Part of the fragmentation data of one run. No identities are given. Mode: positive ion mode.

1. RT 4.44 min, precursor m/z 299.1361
112.0470 <6>,
128.0013 <6>,
156.0389 <23>,
182.0569 <100>,
200.0555 <11>,
258.0561 <6>,
258.0741 <17>

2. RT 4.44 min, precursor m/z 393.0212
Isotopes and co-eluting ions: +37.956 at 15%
94.9221 <9>,
156.0512 <9>,
166.0707 <17>,
166.0888 <9>,
207.9935 <17>,
208.0097 <80>,
223.9752 <100>,
241.1154 <17>,
241.1263 <9>,
242.1311 <63>,
242.1442 <17>,
318.9645 <9>

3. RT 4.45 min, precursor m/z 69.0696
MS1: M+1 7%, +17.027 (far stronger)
41.0434 <100>

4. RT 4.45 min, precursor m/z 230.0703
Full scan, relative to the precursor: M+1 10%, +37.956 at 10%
56.9624 <31>,
57.0292 <16>,
85.0275 <85>,
98.9731 <100>,
112.0545 <16>,
118.0911 <16>,
122.0265 <16>,
124.0341 <16>,
124.0466 <62>

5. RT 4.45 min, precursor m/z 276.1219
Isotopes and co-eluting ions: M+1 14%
40.9588 <31>,
85.0236 <8>,
98.9633 <8>,
113.0503 <8>,
114.0491 <42>,
115.0538 <31>,
157.0411 <15>,
158.0376 <73>,
159.0426 <100>

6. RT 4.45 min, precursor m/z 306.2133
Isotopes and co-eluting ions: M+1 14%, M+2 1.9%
60.0556 <19>,
70.0633 <17>,
118.0835 <100>,
130.0860 <23>,
172.1023 <9>,
189.1321 <41>

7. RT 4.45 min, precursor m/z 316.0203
118.0835 <100>,
189.1263 <33>

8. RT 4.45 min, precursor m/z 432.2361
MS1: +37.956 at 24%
112.8995 <4>,
114.8850 <9>,
114.8925 <4>,
152.0399 <4>,
170.0456 <13>,
170.0602 <4>,
223.9647 <4>,
283.1297 <4>,
284.1142 <9>,
296.0298 <4>,
301.1484 <100>

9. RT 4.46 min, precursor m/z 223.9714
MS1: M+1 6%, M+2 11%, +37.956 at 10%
67.0501 <100>,
97.0284 <100>,
138.0481 <100>

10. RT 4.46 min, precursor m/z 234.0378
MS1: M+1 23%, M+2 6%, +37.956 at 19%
45.0285 <50>,
59.0698 <50>,
116.0947 <50>,
117.1022 <50>,
118.0912 <100>,
119.0828 <50>,
144.0677 <50>,
161.0676 <50>,
163.0819 <50>

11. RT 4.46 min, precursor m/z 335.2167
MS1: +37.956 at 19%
60.0807 <9>,
85.0263 <100>,
159.0604 <22>,
218.1359 <81>

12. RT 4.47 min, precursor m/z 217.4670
85.0276 <100>,
100.1129 <50>,
173.0531 <25>

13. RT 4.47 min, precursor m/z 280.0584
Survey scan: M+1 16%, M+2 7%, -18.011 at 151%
40.9598 <100>,
59.0569 <20>,
86.0999 <20>,
87.0977 <20>,
103.0503 <40>,
120.0816 <80>,
120.0970 <40>,
149.0211 <40>,
149.0297 <20>,
150.0143 <20>

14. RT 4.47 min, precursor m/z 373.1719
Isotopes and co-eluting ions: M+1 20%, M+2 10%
85.0263 <3>,
112.0516 <13>,
156.0443 <100>,
184.0800 <3>,
197.0143 <3>,
197.0281 <5>,
218.1235 <3>,
242.0831 <3>,
256.0893 <3>

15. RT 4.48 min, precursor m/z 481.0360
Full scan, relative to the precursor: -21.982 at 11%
165.9712 <3>,
181.0402 <3>,
218.1463 <6>,
223.9753 <29>,
230.0666 <6>,
230.0751 <3>,
260.0579 <12>,
260.0873 <6>,
264.0866 <6>,
290.0858 <3>,
296.0275 <100>

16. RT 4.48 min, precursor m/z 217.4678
53.0414 <9>,
60.0840 <17>,
85.0289 <100>

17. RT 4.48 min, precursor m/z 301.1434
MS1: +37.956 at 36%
56.9635 <15>,
108.0071 <15>,
122.0219 <15>,
124.0420 <44>,
126.0549 <15>,
152.0417 <15>,
153.0170 <30>,
170.0493 <100>

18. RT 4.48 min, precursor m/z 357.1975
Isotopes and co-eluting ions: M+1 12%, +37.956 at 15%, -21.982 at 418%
81.0543 <3>,
96.0770 <13>,
98.9717 <3>,
114.8881 <3>,
140.0681 <100>,
181.0383 <7>,
182.9929 <3>,
240.1085 <3>,
257.0189 <3>

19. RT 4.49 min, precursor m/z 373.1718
112.0530 <20>,
156.0460 <100>

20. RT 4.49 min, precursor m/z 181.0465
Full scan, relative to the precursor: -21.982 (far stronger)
54.9839 <38>,
98.9745 <100>

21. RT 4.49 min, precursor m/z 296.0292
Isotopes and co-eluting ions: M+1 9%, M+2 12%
149.0177 <100>,
250.0914 <100>,
279.1245 <100>,
296.0300 <100>

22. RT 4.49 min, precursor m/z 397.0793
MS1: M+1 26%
156.0355 <40>,
156.0443 <20>,
176.0644 <80>,
296.0179 <40>,
296.0421 <60>,
324.0493 <20>,
324.0695 <100>,
349.1402 <20>

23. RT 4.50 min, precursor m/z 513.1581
182.0551 <20>,
197.0124 <40>,
197.0281 <40>,
197.0380 <20>,
208.0098 <20>,
256.0870 <100>,
296.0179 <40>,
296.0324 <40>,
296.0421 <20>

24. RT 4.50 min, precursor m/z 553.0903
296.0251 <100>,
553.0830 <6>

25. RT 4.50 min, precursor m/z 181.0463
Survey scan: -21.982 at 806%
54.9881 <19>,
98.9717 <100>

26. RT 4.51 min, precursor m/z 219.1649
57.0335 <4>,
60.0807 <6>,
85.0275 <100>,
86.0308 <58>

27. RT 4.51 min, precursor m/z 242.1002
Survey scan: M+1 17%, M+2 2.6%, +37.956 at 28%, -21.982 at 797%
69.0298 <50>,
96.0384 <50>,
98.9787 <50>,
112.0322 <50>,
125.0488 <50>,
138.0448 <50>,
153.0500 <50>,
171.0587 <50>,
194.0707 <50>,
224.0889 <100>,
242.1028 <100>

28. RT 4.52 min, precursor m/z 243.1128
94.9262 <100>,
100.1073 <100>

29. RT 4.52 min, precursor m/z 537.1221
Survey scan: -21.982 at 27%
147.0685 <4>,
176.8708 <4>,
178.8799 <4>,
208.0078 <4>,
221.0721 <4>,
222.0866 <4>,
237.9749 <4>,
242.0022 <7>,
279.1878 <4>,
280.0549 <58>,
281.0435 <4>,
281.0670 <7>,
282.0361 <4>,
282.0573 <11>,
296.0275 <100>,
407.0379 <4>,
504.0857 <4>

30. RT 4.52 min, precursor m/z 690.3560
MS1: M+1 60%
197.0222 <21>,
256.0960 <100>,
473.2007 <6>,
473.2404 <9>

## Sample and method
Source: Homo sapiens
Instrument: ABI Sciex 6600 TripleTOF
Genotype: wild type
Strain: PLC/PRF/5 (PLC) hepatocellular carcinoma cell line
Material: Cultured cells
Run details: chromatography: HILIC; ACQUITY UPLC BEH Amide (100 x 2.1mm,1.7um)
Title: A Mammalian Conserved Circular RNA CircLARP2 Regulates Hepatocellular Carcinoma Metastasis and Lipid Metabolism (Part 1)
